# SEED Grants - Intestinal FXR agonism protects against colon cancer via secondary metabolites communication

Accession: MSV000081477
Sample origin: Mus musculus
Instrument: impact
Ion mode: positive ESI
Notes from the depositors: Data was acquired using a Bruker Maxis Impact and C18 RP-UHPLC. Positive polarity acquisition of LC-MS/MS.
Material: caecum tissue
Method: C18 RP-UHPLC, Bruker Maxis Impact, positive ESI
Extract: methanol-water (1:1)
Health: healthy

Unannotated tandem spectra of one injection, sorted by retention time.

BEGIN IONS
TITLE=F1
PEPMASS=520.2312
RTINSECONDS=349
520.230 100
485.244 3
233.071 3
232.081 2
231.079 12
230.074 3
226.117 8
225.113 7
198.121 6
197.117 34
183.102 8
173.129 2
159.117 2
159.072 2
END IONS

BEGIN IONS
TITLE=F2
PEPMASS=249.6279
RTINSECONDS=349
226.119 6
225.113 23
184.110 24
183.103 100
182.092 7
174.053 6
169.086 8
167.076 6
166.074 7
163.064 6
156.094 7
155.088 5
147.044 5
129.033 5
END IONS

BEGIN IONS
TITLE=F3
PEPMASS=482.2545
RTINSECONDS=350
482.255 47
467.229 5
464.247 2
277.179 3
276.172 2
212.137 17
211.133 100
211.098 3
210.127 9
199.126 1
198.121 11
197.118 96
196.111 18
195.103 1
END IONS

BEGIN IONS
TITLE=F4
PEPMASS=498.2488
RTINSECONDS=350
483.346 1
226.114 16
225.169 1
225.112 100
224.106 15
211.132 6
197.117 3
189.123 1
184.086 8
183.101 42
182.097 5
END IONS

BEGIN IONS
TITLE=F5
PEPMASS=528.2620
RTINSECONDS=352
510.286 28
482.255 17
387.212 10
256.127 13
255.121 100
237.148 9
212.135 13
211.133 95
210.126 9
209.114 15
199.102 11
195.101 10
183.102 41
166.077 10
END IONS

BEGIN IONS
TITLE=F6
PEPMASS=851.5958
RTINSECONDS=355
851.597 100
667.476 29
554.391 31
494.337 21
441.307 19
411.298 29
381.246 23
310.211 29
299.215 19
298.212 78
253.189 16
227.177 14
185.128 54
129.101 12
END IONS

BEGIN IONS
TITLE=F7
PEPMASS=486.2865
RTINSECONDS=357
486.286 54
472.267 2
471.259 3
429.205 1
212.137 10
211.133 54
210.126 3
198.121 13
197.118 100
196.111 12
END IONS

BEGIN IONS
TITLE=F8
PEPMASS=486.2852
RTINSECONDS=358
486.285 55
472.265 2
471.262 4
212.137 9
211.133 54
210.127 6
198.121 14
197.118 100
196.112 14
179.091 1
END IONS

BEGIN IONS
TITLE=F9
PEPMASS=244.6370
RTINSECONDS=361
212.138 7
211.132 14
208.941 4
198.123 15
197.117 100
196.114 10
184.969 4
183.102 4
182.087 6
175.087 4
165.072 3
163.062 8
141.085 3
105.070 3
END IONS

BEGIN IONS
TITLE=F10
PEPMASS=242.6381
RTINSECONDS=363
212.139 3
211.133 7
210.124 1
199.126 2
198.121 14
197.117 100
196.111 13
195.102 2
183.102 3
182.093 4
181.087 2
163.063 4
155.083 1
146.058 1
END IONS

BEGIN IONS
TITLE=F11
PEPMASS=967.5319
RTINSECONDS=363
486.277 4
485.273 33
484.269 100
483.263 11
212.137 8
211.133 57
210.127 6
END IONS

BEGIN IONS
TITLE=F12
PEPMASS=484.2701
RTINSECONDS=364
484.269 68
470.249 2
469.246 8
466.260 3
359.173 2
358.165 1
213.141 2
212.137 23
211.133 100
210.127 18
199.125 1
198.121 21
197.118 86
196.111 23
END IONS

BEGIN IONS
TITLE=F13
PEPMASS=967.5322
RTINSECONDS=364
507.255 7
506.247 7
495.303 8
486.277 4
485.274 28
484.268 100
483.339 3
483.265 15
212.136 7
211.133 45
210.127 7
138.053 3
129.100 3
120.080 3
END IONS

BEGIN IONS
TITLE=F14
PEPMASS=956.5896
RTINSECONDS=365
495.311 13
486.275 10
485.276 27
484.271 100
483.343 8
483.260 16
314.142 7
240.139 9
211.129 7
197.119 8
138.054 8
136.075 10
129.102 14
84.085 7
END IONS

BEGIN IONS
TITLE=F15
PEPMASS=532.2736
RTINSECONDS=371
532.274 4
485.271 1
484.270 3
441.282 5
440.280 11
439.274 1
212.137 17
211.133 100
210.127 9
198.120 3
197.118 30
196.111 5
END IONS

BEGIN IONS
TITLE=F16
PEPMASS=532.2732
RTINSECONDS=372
532.272 4
485.263 1
484.271 2
441.285 3
440.281 13
439.281 1
213.138 2
212.136 16
211.133 100
210.127 13
198.122 6
197.117 36
196.111 7
END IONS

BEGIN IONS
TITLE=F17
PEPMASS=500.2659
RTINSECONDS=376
500.261 6
429.315 5
288.159 16
256.140 6
214.115 21
213.113 100
212.108 22
211.133 33
197.114 25
191.087 5
185.117 9
183.101 7
178.084 11
146.059 8
END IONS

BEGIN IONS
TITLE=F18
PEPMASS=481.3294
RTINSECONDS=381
481.329 100
479.310 5
463.335 4
463.282 3
325.276 5
257.183 3
211.133 31
210.131 7
197.116 26
196.114 9
184.083 3
183.101 4
151.979 3
79.052 3
END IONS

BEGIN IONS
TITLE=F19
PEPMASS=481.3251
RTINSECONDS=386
481.330 100
479.321 21
478.342 13
326.272 18
263.833 8
217.120 8
211.134 34
211.087 9
197.118 44
196.108 18
184.074 11
183.106 18
143.108 9
97.069 8
END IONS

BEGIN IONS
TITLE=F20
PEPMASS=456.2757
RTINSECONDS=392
456.274 38
441.253 7
212.138 11
211.133 55
210.127 4
198.121 10
197.118 100
196.112 7
184.106 4
183.104 9
175.150 3
173.133 3
155.008 9
135.118 4
END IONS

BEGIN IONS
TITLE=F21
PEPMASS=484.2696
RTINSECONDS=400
211.133 2
198.121 14
197.117 100
196.111 12
184.106 1
183.102 4
182.095 1
END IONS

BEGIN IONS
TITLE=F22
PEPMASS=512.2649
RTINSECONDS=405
476.299 6
365.169 7
233.193 20
227.123 8
226.115 6
225.113 100
224.111 10
212.137 6
212.102 12
211.128 11
211.096 82
210.094 10
184.086 26
183.100 12
END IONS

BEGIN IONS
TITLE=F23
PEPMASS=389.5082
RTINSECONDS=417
371.182 57
348.957 65
331.957 71
298.982 67
260.128 57
240.898 63
165.088 100
149.030 61
147.003 59
138.991 63
137.015 66
121.104 60
117.957 73
87.024 67
END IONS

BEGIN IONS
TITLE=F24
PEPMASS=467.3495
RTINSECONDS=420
467.348 59
365.364 5
361.825 5
197.120 23
196.109 6
195.107 7
194.106 6
177.160 8
173.025 10
155.010 100
151.078 16
149.181 5
125.065 5
98.983 16
END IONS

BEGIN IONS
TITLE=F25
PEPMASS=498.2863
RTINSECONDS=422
498.285 30
483.264 2
225.148 1
213.144 1
212.138 16
211.133 100
210.128 6
198.122 8
197.118 40
196.112 3
END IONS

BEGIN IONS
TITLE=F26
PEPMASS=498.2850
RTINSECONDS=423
498.285 32
483.263 2
213.140 1
212.137 19
211.133 100
210.127 6
198.121 8
197.118 50
196.111 5
END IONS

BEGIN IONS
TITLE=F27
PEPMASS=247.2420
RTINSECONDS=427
238.127 3
212.141 10
211.133 17
210.128 4
198.121 18
197.118 100
196.113 19
183.103 8
179.092 3
178.085 3
166.087 5
146.058 4
145.052 4
109.099 4
END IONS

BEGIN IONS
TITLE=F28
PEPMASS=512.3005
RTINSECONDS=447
512.301 21
497.274 2
484.271 2
483.264 2
239.162 4
225.150 2
213.140 1
212.138 17
211.133 100
210.127 10
205.106 1
198.122 5
197.118 35
196.111 5
END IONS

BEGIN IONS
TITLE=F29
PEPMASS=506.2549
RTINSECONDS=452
465.317 3
369.172 3
250.114 6
249.111 53
185.108 3
157.100 3
142.073 3
129.053 4
121.065 10
119.050 22
111.040 5
106.073 9
105.069 100
103.055 7
END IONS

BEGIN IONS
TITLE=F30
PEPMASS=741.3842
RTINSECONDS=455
469.253 27
468.251 47
467.242 21
455.236 48
454.234 100
453.237 13
214.126 11
213.122 38
212.119 15
199.109 19
198.103 11
191.090 11
183.123 12
182.112 11
END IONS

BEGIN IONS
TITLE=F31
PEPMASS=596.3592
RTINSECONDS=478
596.354 36
378.296 4
342.211 3
338.275 6
318.996 4
300.828 5
213.987 4
212.138 7
211.134 100
210.124 5
197.119 24
196.110 5
153.091 3
129.064 4
END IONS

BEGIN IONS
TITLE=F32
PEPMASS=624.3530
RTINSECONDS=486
622.029 100
558.018 4
541.007 2
540.006 14
477.988 5
475.995 3
455.987 3
415.971 1
413.977 2
393.971 3
331.955 2
212.137 4
211.134 19
210.128 2
END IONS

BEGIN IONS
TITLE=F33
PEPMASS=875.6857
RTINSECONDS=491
842.748 2
469.352 6
468.353 24
467.347 100
451.351 3
450.339 16
449.496 2
449.422 4
449.337 50
428.358 2
409.342 2
233.185 3
212.137 3
211.134 3
END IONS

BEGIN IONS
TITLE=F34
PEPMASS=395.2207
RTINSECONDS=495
331.175 26
203.020 62
189.005 88
185.009 31
181.050 34
177.005 48
176.985 39
174.990 100
172.989 26
170.994 36
158.995 39
156.979 25
130.997 27
116.972 35
END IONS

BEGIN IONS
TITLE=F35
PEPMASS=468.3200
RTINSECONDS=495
468.322 100
345.992 2
320.259 3
319.258 23
227.886 3
213.088 4
197.116 5
193.106 3
191.054 3
190.058 3
187.035 4
173.055 10
172.048 5
151.074 4
END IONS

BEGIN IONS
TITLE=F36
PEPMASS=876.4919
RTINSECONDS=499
605.513 1
479.231 2
469.845 2
440.315 2
427.402 2
352.868 2
213.144 2
212.137 14
211.133 100
210.891 2
210.128 13
197.119 2
193.046 2
98.977 2
END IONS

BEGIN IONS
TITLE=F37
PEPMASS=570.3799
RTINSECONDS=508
570.376 36
555.353 2
264.191 2
263.184 3
237.079 1
212.137 20
211.133 100
210.956 1
210.127 12
203.168 1
198.123 9
197.118 60
196.110 9
151.963 1
END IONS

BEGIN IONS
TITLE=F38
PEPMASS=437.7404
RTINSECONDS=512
412.173 1
380.151 3
345.170 2
237.108 3
236.099 6
235.097 51
234.093 4
212.136 15
211.133 100
210.126 11
207.101 2
196.109 2
195.106 1
83.087 1
END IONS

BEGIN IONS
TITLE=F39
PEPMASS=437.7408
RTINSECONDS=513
364.701 3
268.760 3
241.106 3
236.100 5
235.097 47
234.092 4
213.143 3
212.140 10
211.133 100
210.129 10
167.079 7
155.089 4
121.103 3
95.074 3
END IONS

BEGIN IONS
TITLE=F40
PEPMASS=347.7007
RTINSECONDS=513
342.135 5
327.186 4
313.167 4
254.134 6
212.139 18
211.132 45
210.128 21
198.120 20
197.118 100
196.111 32
195.102 7
194.100 4
146.059 5
115.958 4
END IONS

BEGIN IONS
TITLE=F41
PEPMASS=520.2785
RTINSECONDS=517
396.257 4
387.733 6
381.741 5
335.878 4
329.842 5
314.739 4
231.168 4
213.137 4
212.135 40
211.134 100
210.128 17
194.999 4
173.136 5
169.090 6
END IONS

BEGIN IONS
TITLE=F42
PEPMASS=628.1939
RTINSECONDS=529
429.087 11
371.103 18
359.024 28
357.066 13
356.068 25
355.070 100
341.015 11
303.021 21
300.065 17
299.062 68
285.010 47
225.042 63
223.064 82
167.055 16
END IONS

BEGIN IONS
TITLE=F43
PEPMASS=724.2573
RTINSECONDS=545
724.261 2
721.521 2
687.223 2
686.240 12
685.233 57
684.238 39
683.230 100
669.197 4
667.196 8
627.159 3
199.985 2
184.072 2
138.053 3
119.049 2
END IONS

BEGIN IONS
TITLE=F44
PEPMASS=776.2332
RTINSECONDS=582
429.084 23
373.088 25
371.100 36
360.028 18
359.027 47
356.069 30
355.069 100
303.018 11
300.061 13
299.062 62
285.008 22
225.042 18
223.061 31
167.056 12
END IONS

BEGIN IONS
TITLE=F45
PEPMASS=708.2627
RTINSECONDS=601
708.257 5
687.242 9
686.257 6
685.244 9
671.217 5
670.236 15
669.233 61
668.239 40
667.744 9
667.236 100
653.209 5
651.200 10
435.115 4
433.130 5
END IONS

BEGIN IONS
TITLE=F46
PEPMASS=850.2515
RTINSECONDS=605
429.088 30
373.079 13
371.101 37
359.026 56
357.073 16
356.073 39
355.072 100
341.011 17
299.061 19
285.010 24
281.050 14
225.046 18
223.063 16
167.056 16
END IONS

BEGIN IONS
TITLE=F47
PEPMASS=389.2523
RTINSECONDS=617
389.253 100
387.271 21
387.229 16
387.198 13
323.035 6
223.006 6
220.098 5
186.995 4
181.080 7
171.995 5
116.971 5
115.971 4
END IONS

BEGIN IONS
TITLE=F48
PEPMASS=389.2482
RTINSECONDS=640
389.250 100
387.316 5
387.266 21
387.230 17
333.083 5
316.177 6
314.197 5
286.834 5
184.888 5
182.892 6
172.014 4
160.035 5
80.948 4
END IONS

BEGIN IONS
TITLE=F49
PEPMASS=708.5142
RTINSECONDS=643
706.817 72
706.479 70
706.154 24
664.464 44
663.452 56
608.388 34
607.393 78
554.352 8
552.333 32
551.326 99
496.270 29
495.263 100
447.295 12
439.206 16
END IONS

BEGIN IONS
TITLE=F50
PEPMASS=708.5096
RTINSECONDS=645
706.823 7
706.482 7
706.148 9
665.456 9
664.458 23
663.454 52
608.397 30
607.391 85
553.332 5
552.333 34
551.328 100
496.269 26
495.267 81
439.203 16
END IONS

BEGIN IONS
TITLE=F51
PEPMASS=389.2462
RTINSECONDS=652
389.248 100
387.264 15
387.231 19
205.967 5
197.078 4
163.912 5
162.908 5
162.014 6
148.087 5
138.908 5
82.951 5
END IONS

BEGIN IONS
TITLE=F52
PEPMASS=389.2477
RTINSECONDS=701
389.250 100
387.273 19
387.234 30
332.983 6
331.180 5
290.076 7
258.065 6
208.129 6
176.068 8
149.092 6
82.945 11
END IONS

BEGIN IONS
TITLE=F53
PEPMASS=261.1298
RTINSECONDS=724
261.130 100
177.133 6
175.119 5
164.103 7
164.069 5
162.119 5
161.072 5
147.077 9
146.097 6
137.086 5
133.076 5
131.975 6
121.092 5
94.065 5
END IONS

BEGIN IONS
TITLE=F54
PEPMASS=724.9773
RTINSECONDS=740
713.953 7
712.955 4
711.957 14
705.974 4
703.959 45
702.963 14
701.961 100
685.951 8
684.944 4
683.951 23
681.959 11
663.940 7
602.023 7
582.016 11
END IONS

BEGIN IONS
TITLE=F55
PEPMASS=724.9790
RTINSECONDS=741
713.946 4
712.958 4
711.956 12
703.957 38
702.959 15
701.961 100
685.948 7
683.952 21
681.957 13
663.953 4
639.950 5
637.946 5
602.029 9
582.018 12
END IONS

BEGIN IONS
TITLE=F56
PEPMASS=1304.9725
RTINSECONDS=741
1304.969 19
713.955 4
712.959 2
711.962 8
704.965 5
703.959 46
702.963 17
701.962 100
685.951 6
684.950 4
683.949 22
681.959 2
622.038 2
582.016 2
END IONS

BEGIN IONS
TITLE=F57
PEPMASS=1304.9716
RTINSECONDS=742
1304.969 15
713.958 4
711.955 8
704.957 4
703.959 38
702.963 14
701.961 100
685.969 4
684.952 3
683.950 19
681.958 3
622.036 2
602.025 2
560.997 2
END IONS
